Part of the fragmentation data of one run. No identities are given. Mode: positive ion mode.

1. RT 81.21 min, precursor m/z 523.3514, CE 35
505.438 | 1000,
183.993 | 987,
504.520 | 594,
186.059 | 556,
185.061 | 438,
187.118 | 111,
503.451 | 76,
514.118 | 49,
477.277 | 23,
168.032 | 14

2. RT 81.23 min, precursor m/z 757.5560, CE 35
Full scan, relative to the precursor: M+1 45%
497.367 | 1000,
479.481 | 962,
738.801 | 730,
539.125 | 539,
478.767 | 446,
734.483 | 338,
712.333 | 334,
540.197 | 334,
641.726 | 334,
547.081 | 333,
681.928 | 318,
717.286 | 302,
501.476 | 292,
715.523 | 286,
503.357 | 270,
386.018 | 254,
739.604 | 225,
568.475 | 222,
605.426 | 207,
724.538 | 206,
713.909 | 193,
368.246 | 192,
330.382 | 191,
692.836 | 191,
740.593 | 190,
558.558 | 176,
564.470 | 159,
710.576 | 148

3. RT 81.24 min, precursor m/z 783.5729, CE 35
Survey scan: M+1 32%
764.938 | 1000,
655.145 | 825,
692.005 | 538,
761.323 | 447,
651.153 | 447,
739.481 | 425,
610.867 | 402,
459.107 | 335,
547.758 | 313,
652.454 | 312,
724.787 | 312,
505.572 | 268,
669.412 | 268,
502.664 | 251,
415.313 | 223,
715.649 | 201

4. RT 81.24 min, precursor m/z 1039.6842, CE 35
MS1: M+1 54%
521.328 | 1000,
520.381 | 835,
503.510 | 394,
502.439 | 351,
522.402 | 207,
981.600 | 111,
704.380 | 110,
703.177 | 80,
504.492 | 69,
535.321 | 55,
534.557 | 45,
705.444 | 23,
982.463 | 17,
994.458 | 13,
769.238 | 13,
963.618 | 12,
536.501 | 11,
698.708 | 11

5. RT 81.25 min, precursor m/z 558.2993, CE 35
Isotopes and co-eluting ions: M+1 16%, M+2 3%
499.290 | 1000,
539.457 | 34,
540.221 | 29,
528.248 | 18,
526.366 | 15,
212.226 | 14,
484.788 | 12,
426.687 | 12,
419.241 | 12,
530.897 | 11,
378.116 | 10,
431.125 | 10

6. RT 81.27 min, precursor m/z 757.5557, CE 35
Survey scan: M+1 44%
501.343 | 1000,
497.444 | 305,
479.571 | 294,
739.564 | 263,
539.320 | 191,
714.690 | 165,
738.423 | 135,
440.334 | 123,
710.574 | 122,
609.468 | 110,
647.839 | 99,
722.213 | 98,
749.002 | 93,
741.558 | 92,
715.464 | 92,
547.380 | 91,
713.920 | 86,
557.455 | 85,
562.398 | 73,
651.950 | 73,
418.189 | 61,
503.287 | 61,
335.232 | 61,
725.555 | 61,
528.686 | 55,
266.030 | 55,
732.314 | 55,
687.240 | 49

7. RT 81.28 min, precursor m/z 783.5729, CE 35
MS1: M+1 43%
539.769 | 1000,
764.940 | 914,
765.544 | 821,
469.242 | 704,
715.731 | 581,
624.067 | 532,
619.638 | 477,
721.118 | 446,
508.213 | 401,
537.594 | 335,
518.763 | 312,
519.847 | 290,
766.431 | 290,
614.361 | 289,
483.209 | 289,
521.399 | 267,
753.308 | 267,
509.474 | 226,
401.295 | 199

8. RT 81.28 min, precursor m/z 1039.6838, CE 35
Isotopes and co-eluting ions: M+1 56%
521.392 | 1000,
520.334 | 937,
502.512 | 415,
503.554 | 413,
704.507 | 134,
522.443 | 122,
703.344 | 95,
504.554 | 87,
705.316 | 66,
534.267 | 51,
535.610 | 32,
1023.724 | 26,
550.534 | 24,
308.106 | 18,
982.743 | 17,
443.104 | 15,
784.548 | 14,
728.364 | 13,
624.110 | 12,
732.421 | 12,
967.023 | 12,
679.482 | 12,
444.191 | 10

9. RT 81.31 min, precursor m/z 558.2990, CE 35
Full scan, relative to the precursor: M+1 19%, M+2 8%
499.295 | 1000,
540.458 | 46,
541.814 | 26,
493.881 | 24,
526.435 | 19,
363.413 | 15,
162.845 | 15,
486.261 | 13,
539.819 | 12,
308.010 | 12,
509.052 | 12

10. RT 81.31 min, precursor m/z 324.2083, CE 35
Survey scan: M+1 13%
268.119 | 1000,
212.096 | 27,
306.201 | 12

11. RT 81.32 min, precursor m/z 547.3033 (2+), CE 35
574.284 | 1000,
502.523 | 443,
520.457 | 405,
538.546 | 209,
572.500 | 115,
537.653 | 113,
591.285 | 105,
529.375 | 73,
528.287 | 38,
989.707 | 32,
594.725 | 30,
454.804 | 29,
990.350 | 29,
443.440 | 28,
531.078 | 24,
488.358 | 23,
517.924 | 21,
484.334 | 20,
265.012 | 19,
424.289 | 19,
482.827 | 18,
252.273 | 16,
541.078 | 14,
310.316 | 14,
405.199 | 14,
420.490 | 13,
441.504 | 13,
475.519 | 13

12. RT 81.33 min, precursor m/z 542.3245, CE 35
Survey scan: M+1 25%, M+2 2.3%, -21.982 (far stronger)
483.341 | 1000,
524.206 | 32,
359.395 | 25

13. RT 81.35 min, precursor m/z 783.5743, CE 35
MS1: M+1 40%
766.408 | 1000,
665.058 | 394,
652.174 | 341,
661.305 | 304,
689.630 | 267,
655.356 | 233,
615.316 | 218,
699.453 | 214,
716.420 | 196,
681.702 | 161,
608.626 | 160,
456.207 | 160

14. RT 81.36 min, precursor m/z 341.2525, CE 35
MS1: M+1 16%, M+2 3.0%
325.308 | 1000,
284.218 | 458,
326.331 | 393,
324.396 | 345,
200.074 | 317,
242.214 | 222,
217.012 | 190,
307.298 | 53,
308.362 | 51,
186.062 | 48,
266.241 | 47,
191.115 | 40,
174.088 | 33,
298.329 | 27,
131.979 | 21,
240.183 | 20,
256.299 | 19,
233.111 | 19,
121.090 | 18,
172.002 | 17,
260.324 | 16,
109.028 | 16,
228.097 | 16,
137.031 | 15,
152.929 | 14,
111.004 | 12,
205.117 | 12,
248.252 | 12

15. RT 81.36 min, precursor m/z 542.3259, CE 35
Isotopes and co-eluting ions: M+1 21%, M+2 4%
483.285 | 1000,
524.235 | 30,
493.013 | 16

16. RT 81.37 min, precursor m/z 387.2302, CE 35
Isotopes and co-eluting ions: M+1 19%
370.102 | 1000,
182.074 | 301,
215.100 | 90,
157.013 | 75,
258.294 | 62,
341.281 | 37,
131.021 | 24,
155.010 | 22,
129.051 | 21,
117.032 | 21,
135.010 | 20,
328.216 | 16,
342.099 | 15,
136.076 | 11,
154.053 | 11,
324.324 | 11,
343.033 | 11,
327.347 | 10

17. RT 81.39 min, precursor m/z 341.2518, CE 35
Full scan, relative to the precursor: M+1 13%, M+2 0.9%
323.299 | 1000,
135.060 | 40,
247.267 | 39,
121.009 | 29,
231.111 | 25,
161.097 | 23,
217.131 | 23,
305.214 | 22,
149.021 | 21,
109.032 | 21,
147.038 | 20,
299.375 | 17,
245.223 | 15,
203.164 | 14,
175.085 | 12,
123.054 | 12,
285.231 | 11,
107.024 | 11,
163.155 | 11,
189.030 | 10

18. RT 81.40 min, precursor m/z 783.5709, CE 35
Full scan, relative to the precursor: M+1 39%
521.337 | 1000,
503.605 | 790,
767.628 | 761,
501.429 | 680,
522.474 | 469,
603.893 | 447,
714.828 | 405,
703.556 | 384,
453.166 | 319,
520.399 | 319,
757.173 | 235,
502.281 | 234,
586.335 | 212,
553.641 | 191,
752.921 | 172

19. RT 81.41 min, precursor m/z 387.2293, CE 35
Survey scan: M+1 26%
370.126 | 1000,
182.057 | 242,
157.014 | 120,
215.092 | 120,
258.159 | 41,
341.398 | 29,
340.717 | 26,
134.998 | 25,
131.035 | 19,
154.012 | 15,
132.896 | 14,
233.152 | 11,
325.193 | 10,
328.339 | 10

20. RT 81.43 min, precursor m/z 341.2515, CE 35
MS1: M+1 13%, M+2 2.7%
323.267 | 1000,
247.311 | 65,
135.064 | 43,
305.316 | 31,
121.023 | 26,
149.056 | 25,
245.193 | 23,
161.054 | 23,
217.200 | 21,
231.172 | 18,
175.040 | 17,
163.093 | 17,
146.949 | 17,
109.047 | 17,
299.340 | 16,
173.103 | 13,
123.063 | 13,
187.094 | 11

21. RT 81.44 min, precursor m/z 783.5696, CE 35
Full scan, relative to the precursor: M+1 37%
711.633 | 1000,
508.145 | 882,
766.875 | 823,
765.613 | 820,
503.524 | 764,
523.690 | 675,
663.292 | 557,
496.317 | 475,
347.363 | 470,
738.519 | 442,
336.248 | 441,
730.718 | 363,
229.097 | 353,
495.115 | 352,
747.528 | 352,
655.201 | 352,
440.019 | 293,
564.627 | 242,
707.794 | 234

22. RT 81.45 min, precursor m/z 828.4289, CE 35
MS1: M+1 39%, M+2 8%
810.539 | 1000,
809.846 | 182,
630.586 | 60,
501.541 | 52,
612.481 | 36,
792.608 | 32,
500.442 | 23,
748.547 | 23,
483.504 | 18,
584.554 | 15,
791.887 | 15,
735.383 | 15,
519.500 | 14,
811.227 | 13,
672.439 | 13,
698.506 | 13,
568.061 | 11,
649.407 | 11,
566.514 | 10

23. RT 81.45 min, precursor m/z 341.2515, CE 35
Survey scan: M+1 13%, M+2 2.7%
325.262 | 1000,
284.225 | 366,
326.282 | 312,
200.088 | 211,
301.325 | 189,
242.228 | 153,
307.272 | 96,
217.210 | 76,
186.079 | 37,
298.323 | 33,
247.211 | 32,
174.037 | 31,
308.308 | 27,
205.072 | 20,
228.186 | 20,
123.026 | 20,
135.053 | 19,
132.053 | 17,
249.194 | 16,
259.112 | 16,
136.995 | 14,
191.160 | 14,
296.350 | 14,
282.956 | 13,
240.264 | 12,
302.090 | 11

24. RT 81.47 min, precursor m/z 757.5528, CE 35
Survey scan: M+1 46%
497.451 | 1000,
501.492 | 701,
479.463 | 614,
739.421 | 549,
519.510 | 368,
715.883 | 293,
281.200 | 267,
725.945 | 243,
740.671 | 226,
712.558 | 193,
748.777 | 167,
711.753 | 167,
729.124 | 159,
527.359 | 151,
630.616 | 151,
740.026 | 134,
684.251 | 125,
699.566 | 125,
722.790 | 125,
487.941 | 118,
503.185 | 117,
553.623 | 117,
713.657 | 110,
336.340 | 109,
697.856 | 109,
302.285 | 92,
341.076 | 92,
287.139 | 92

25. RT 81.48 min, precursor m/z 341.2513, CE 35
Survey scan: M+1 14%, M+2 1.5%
323.337 | 1000,
247.273 | 71,
135.083 | 38,
121.017 | 29,
149.064 | 25,
305.246 | 19,
161.042 | 18,
147.059 | 18,
299.319 | 17,
217.136 | 16,
231.157 | 14,
245.206 | 14,
108.988 | 14,
173.066 | 12,
175.018 | 12

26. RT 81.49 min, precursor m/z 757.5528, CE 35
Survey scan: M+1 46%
741.462 | 1000,
502.548 | 484,
497.262 | 330,
663.305 | 305,
639.103 | 280,
627.928 | 268,
498.368 | 229,
697.484 | 218,
721.252 | 217,
655.360 | 204,
563.891 | 193,
698.998 | 191,
281.176 | 165,
281.991 | 165,
621.826 | 165,
652.924 | 165,
611.731 | 165,
520.060 | 144,
683.836 | 140,
671.633 | 139,
383.342 | 128,
731.834 | 127

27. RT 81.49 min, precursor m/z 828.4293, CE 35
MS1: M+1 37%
810.444 | 1000,
630.540 | 68,
792.648 | 51,
612.588 | 38,
501.470 | 35,
690.393 | 14,
791.861 | 11

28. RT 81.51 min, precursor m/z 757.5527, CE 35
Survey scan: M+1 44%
497.469 | 1000,
479.474 | 518,
739.403 | 405,
683.929 | 221,
480.492 | 177,
729.599 | 150,
591.368 | 143,
740.643 | 128,
626.574 | 117,
603.562 | 115,
415.469 | 109,
742.474 | 107,
398.176 | 93,
636.000 | 93,
642.576 | 86,
281.189 | 85,
682.225 | 85,
741.639 | 78,
611.628 | 78,
648.885 | 78,
498.511 | 71,
502.364 | 64,
615.341 | 64,
698.200 | 64

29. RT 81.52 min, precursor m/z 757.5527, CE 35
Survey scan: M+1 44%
741.519 | 1000,
682.121 | 877,
281.008 | 785,
629.522 | 668,
430.310 | 667,
749.891 | 636,
713.693 | 515,
617.667 | 394,
697.007 | 394,
355.273 | 393,
450.413 | 364,
498.410 | 364,
534.635 | 362,
750.650 | 307,
742.555 | 303,
545.729 | 282,
622.394 | 278,
740.652 | 246,
440.816 | 241,
607.283 | 212

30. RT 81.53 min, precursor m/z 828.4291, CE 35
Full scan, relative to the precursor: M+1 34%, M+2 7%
810.620 | 1000,
809.837 | 238,
792.595 | 71,
630.405 | 46,
748.674 | 30,
612.598 | 27,
672.500 | 24,
501.454 | 23,
584.507 | 19,
735.355 | 18,
500.731 | 18,
791.431 | 13,
707.500 | 10

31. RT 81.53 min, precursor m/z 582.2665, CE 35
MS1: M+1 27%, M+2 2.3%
507.348 | 1000,
402.245 | 821,
564.417 | 797,
565.442 | 356,
563.704 | 336,
332.334 | 253,
259.084 | 237,
479.324 | 220,
436.292 | 149,
348.292 | 145,
421.328 | 142,
290.158 | 68,
546.303 | 53,
384.366 | 50,
518.307 | 41,
293.332 | 36,
572.829 | 35,
272.340 | 35,
278.181 | 34,
490.317 | 31,
314.115 | 29,
505.597 | 29,
403.222 | 20,
550.620 | 20,
217.108 | 18,
260.171 | 18,
356.352 | 17,
455.997 | 16

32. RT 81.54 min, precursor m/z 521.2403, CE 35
183.999 | 1000,
502.408 | 649,
503.417 | 79,
489.380 | 27,
185.062 | 18

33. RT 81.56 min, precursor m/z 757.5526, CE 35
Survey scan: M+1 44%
501.419 | 1000,
739.405 | 459,
740.612 | 392,
479.477 | 347,
497.603 | 280,
502.610 | 235,
683.224 | 191,
713.452 | 130,
660.722 | 129,
573.528 | 120,
591.864 | 118,
541.627 | 114,
626.466 | 112,
492.107 | 101,
684.568 | 97,
659.419 | 96,
341.112 | 91,
498.437 | 86,
445.280 | 84,
619.441 | 79,
564.274 | 73,
559.725 | 73,
496.964 | 73,
611.941 | 68,
517.596 | 68,
697.574 | 64,
630.604 | 62,
283.192 | 62

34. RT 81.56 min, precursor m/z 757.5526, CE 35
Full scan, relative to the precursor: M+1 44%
740.962 | 1000,
502.544 | 938,
685.748 | 605,
479.393 | 556,
742.761 | 463,
469.548 | 377,
248.974 | 312,
662.811 | 279,
551.571 | 266,
696.481 | 262,
517.281 | 213,
355.133 | 198,
281.254 | 181,
641.419 | 181,
232.193 | 181,
616.458 | 164,
622.400 | 164,
632.296 | 164,
741.607 | 159,
724.170 | 148,
679.036 | 148,
415.013 | 132,
574.504 | 132,
727.147 | 131,
716.880 | 131,
361.356 | 115,
542.371 | 115,
425.295 | 115

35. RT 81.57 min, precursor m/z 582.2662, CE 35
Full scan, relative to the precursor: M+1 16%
564.152 | 1000,
507.279 | 989,
402.328 | 629,
565.337 | 398,
259.226 | 283,
479.382 | 213,
436.379 | 211,
332.319 | 174,
421.291 | 130,
348.324 | 115,
478.744 | 70,
278.041 | 67,
290.006 | 58,
518.422 | 54,
306.220 | 49,
489.368 | 49,
293.219 | 46,
462.260 | 46,
336.282 | 42,
490.317 | 37,
536.186 | 32,
506.178 | 30,
461.308 | 29,
301.239 | 29,
276.082 | 27,
384.189 | 27,
444.265 | 26,
217.116 | 25

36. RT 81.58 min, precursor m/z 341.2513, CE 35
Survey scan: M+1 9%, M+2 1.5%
325.359 | 1000,
284.213 | 99,
326.353 | 65,
307.324 | 53,
301.224 | 52,
200.070 | 47,
242.305 | 40,
217.068 | 30,
247.298 | 24,
123.101 | 17,
135.045 | 15,
151.074 | 14,
136.961 | 13,
109.035 | 12,
297.253 | 12,
144.924 | 10

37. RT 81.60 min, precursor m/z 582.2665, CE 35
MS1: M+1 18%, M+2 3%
507.294 | 1000,
564.367 | 809,
402.273 | 795,
565.349 | 338,
563.621 | 231,
479.291 | 231,
436.249 | 152,
259.235 | 148,
332.267 | 141,
421.389 | 106,
278.205 | 76,
290.191 | 70,
348.284 | 65,
306.350 | 57,
489.972 | 55,
293.190 | 50,
546.549 | 46,
384.337 | 45,
533.480 | 35,
216.994 | 31,
518.444 | 27,
462.803 | 26,
536.604 | 26,
519.245 | 25,
304.220 | 25,
461.218 | 24,
444.335 | 23,
367.381 | 21

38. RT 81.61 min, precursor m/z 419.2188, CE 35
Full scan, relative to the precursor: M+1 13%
273.220 | 1000,
401.259 | 647,
384.339 | 340,
290.184 | 241,
402.282 | 221,
374.222 | 204,
391.302 | 204,
373.211 | 194,
272.193 | 167,
308.236 | 154,
190.076 | 147,
356.395 | 112,
203.224 | 94,
274.280 | 93,
400.294 | 79,
249.107 | 70,
375.278 | 69,
189.190 | 66,
124.019 | 63,
245.241 | 56,
338.327 | 52,
162.055 | 52,
340.278 | 51,
293.048 | 49,
251.063 | 48,
193.105 | 46,
231.102 | 46,
235.006 | 44

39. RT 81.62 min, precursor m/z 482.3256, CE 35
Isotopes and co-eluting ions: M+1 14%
464.481 | 1000,
184.063 | 338,
463.224 | 27,
210.064 | 15,
165.961 | 12

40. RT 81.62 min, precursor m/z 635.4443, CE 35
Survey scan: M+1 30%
617.498 | 1000,
585.411 | 200,
616.882 | 90,
409.242 | 88,
603.546 | 54,
423.281 | 23,
271.100 | 16,
582.533 | 15,
602.912 | 13,
359.247 | 13,
438.444 | 11

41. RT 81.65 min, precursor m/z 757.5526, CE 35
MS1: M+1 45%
738.611 | 1000,
479.445 | 776,
497.320 | 618,
710.267 | 226,
742.748 | 174,
519.370 | 172,
711.405 | 158,
635.339 | 150,
382.182 | 143,
483.478 | 135,
739.611 | 129,
610.751 | 112,
728.730 | 112,
262.174 | 106,
602.744 | 90,
614.909 | 90,
242.259 | 83,
660.895 | 83,
721.084 | 77,
431.931 | 76,
541.348 | 75,
715.979 | 75,
644.789 | 75,
726.463 | 75,
270.967 | 75,
440.320 | 75,
613.940 | 68,
585.936 | 68

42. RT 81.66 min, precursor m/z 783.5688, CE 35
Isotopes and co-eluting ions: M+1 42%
752.646 | 1000,
577.754 | 924,
503.564 | 902,
765.689 | 896,
611.227 | 895,
505.582 | 791,
680.533 | 717,
775.171 | 690,
754.006 | 686,
521.524 | 607,
581.463 | 553,
578.660 | 449,
645.922 | 424,
629.508 | 422,
587.937 | 396,
636.091 | 396,
644.853 | 396,
240.925 | 350,
734.306 | 345,
722.382 | 344,
574.931 | 344,
582.592 | 344,
595.676 | 344,
750.164 | 320,
614.682 | 318,
512.958 | 317,
381.315 | 299,
579.323 | 292

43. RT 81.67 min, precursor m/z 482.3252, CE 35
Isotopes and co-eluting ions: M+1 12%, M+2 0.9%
464.517 | 1000,
184.029 | 432,
463.887 | 110,
473.459 | 12,
436.400 | 10

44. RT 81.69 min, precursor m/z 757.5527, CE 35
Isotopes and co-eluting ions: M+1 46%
501.499 | 1000,
497.483 | 931,
479.371 | 222,
500.435 | 217,
667.370 | 159,
493.035 | 146,
614.691 | 134,
689.399 | 129,
738.348 | 128,
739.279 | 102,
519.473 | 102,
365.995 | 89,
711.187 | 89,
692.551 | 89,
486.441 | 83,
563.389 | 83,
669.767 | 83,
557.372 | 83,
671.830 | 78,
460.374 | 76,
659.606 | 76,
625.568 | 71,
724.821 | 71,
694.171 | 70,
476.335 | 70,
496.669 | 70,
510.458 | 70,
697.541 | 70

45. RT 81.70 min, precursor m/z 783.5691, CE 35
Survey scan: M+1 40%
503.181 | 1000,
750.610 | 759,
751.257 | 569,
521.585 | 539,
578.298 | 488,
765.102 | 468,
385.383 | 332,
491.506 | 332,
722.462 | 329,
759.887 | 294,
602.962 | 293,
630.560 | 284,
292.968 | 281,
746.519 | 278,
525.482 | 277,
558.934 | 262,
565.239 | 243,
504.404 | 243,
557.655 | 226,
567.456 | 225,
679.334 | 209,
505.705 | 208,
652.140 | 196,
732.578 | 195,
486.351 | 193,
671.298 | 191,
541.063 | 174,
519.402 | 157

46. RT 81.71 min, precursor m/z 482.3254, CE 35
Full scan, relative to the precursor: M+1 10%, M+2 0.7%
464.392 | 1000,
184.040 | 346,
465.272 | 13

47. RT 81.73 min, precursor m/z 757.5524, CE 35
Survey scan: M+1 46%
497.504 | 1000,
738.632 | 857,
501.510 | 760,
739.855 | 392,
479.503 | 327,
625.619 | 155,
721.608 | 144,
639.825 | 125,
594.280 | 120,
712.789 | 116,
614.422 | 103,
610.873 | 87,
707.562 | 86,
322.842 | 84,
384.266 | 84,
740.827 | 78,
670.310 | 78,
711.469 | 78,
518.953 | 78,
659.355 | 71,
742.594 | 71,
441.482 | 71,
568.148 | 67,
573.675 | 65,
514.503 | 65,
637.188 | 65,
495.148 | 65,
337.276 | 65

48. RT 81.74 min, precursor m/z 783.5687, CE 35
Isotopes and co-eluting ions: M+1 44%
765.609 | 1000,
764.823 | 953,
617.510 | 556,
577.323 | 487,
675.933 | 432,
578.273 | 415,
719.159 | 414,
623.075 | 350,
750.746 | 348,
317.339 | 325,
604.663 | 318,
674.043 | 298,
748.526 | 289,
736.997 | 289,
645.514 | 253,
591.748 | 253,
602.823 | 253,
738.072 | 239,
677.004 | 235,
501.156 | 218,
442.363 | 217,
619.613 | 201,
521.768 | 200,
599.414 | 199,
710.650 | 184,
730.333 | 182,
681.126 | 173,
447.513 | 164

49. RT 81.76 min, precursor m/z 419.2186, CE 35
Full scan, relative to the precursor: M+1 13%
401.207 | 1000,
273.219 | 837,
402.306 | 323,
374.285 | 263,
384.339 | 238,
290.242 | 218,
373.238 | 212,
356.399 | 133,
308.230 | 109,
391.268 | 96,
190.013 | 95,
234.103 | 92,
208.094 | 90,
357.435 | 89,
383.414 | 80,
245.228 | 78,
375.257 | 75,
231.229 | 72,
274.287 | 70,
340.241 | 70,
207.159 | 69,
162.108 | 64,
225.107 | 62,
203.115 | 62,
236.076 | 46,
355.284 | 43,
189.072 | 42,
249.109 | 42

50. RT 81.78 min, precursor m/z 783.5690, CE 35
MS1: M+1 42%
503.379 | 1000,
766.421 | 859,
752.238 | 793,
454.356 | 453,
738.331 | 413,
665.248 | 355,
639.535 | 341,
647.928 | 319,
762.370 | 299,
521.665 | 296,
699.311 | 274,
765.598 | 229,
472.290 | 229,
544.183 | 208,
479.584 | 207,
551.233 | 207,
764.801 | 206,
603.395 | 206,
655.778 | 185,
510.337 | 185,
619.627 | 184,
514.440 | 140

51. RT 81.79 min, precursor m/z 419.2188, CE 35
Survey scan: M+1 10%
273.145 | 1000,
401.297 | 929,
374.234 | 389,
290.120 | 365,
402.363 | 272,
384.356 | 233,
391.301 | 231,
373.305 | 224,
356.295 | 183,
272.333 | 167,
400.341 | 161,
308.246 | 146,
274.204 | 137,
375.356 | 120,
203.087 | 112,
190.087 | 100,
245.296 | 86,
207.085 | 82,
180.049 | 79,
208.024 | 76,
249.246 | 76,
357.328 | 73,
340.308 | 68,
218.009 | 65,
123.989 | 60,
234.010 | 60,
209.024 | 57,
383.346 | 57

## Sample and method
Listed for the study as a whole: Petroselinum crispum, blank sample
Acquired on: LTQ-FT (Thermo Fisher Scientific)
Sample: tissue: root; cultivar: Paramount; organism: Petroselinum crispum; treatment: cultivation shelf grown, 34S labeled
Title: LC-MS analysis of parsley
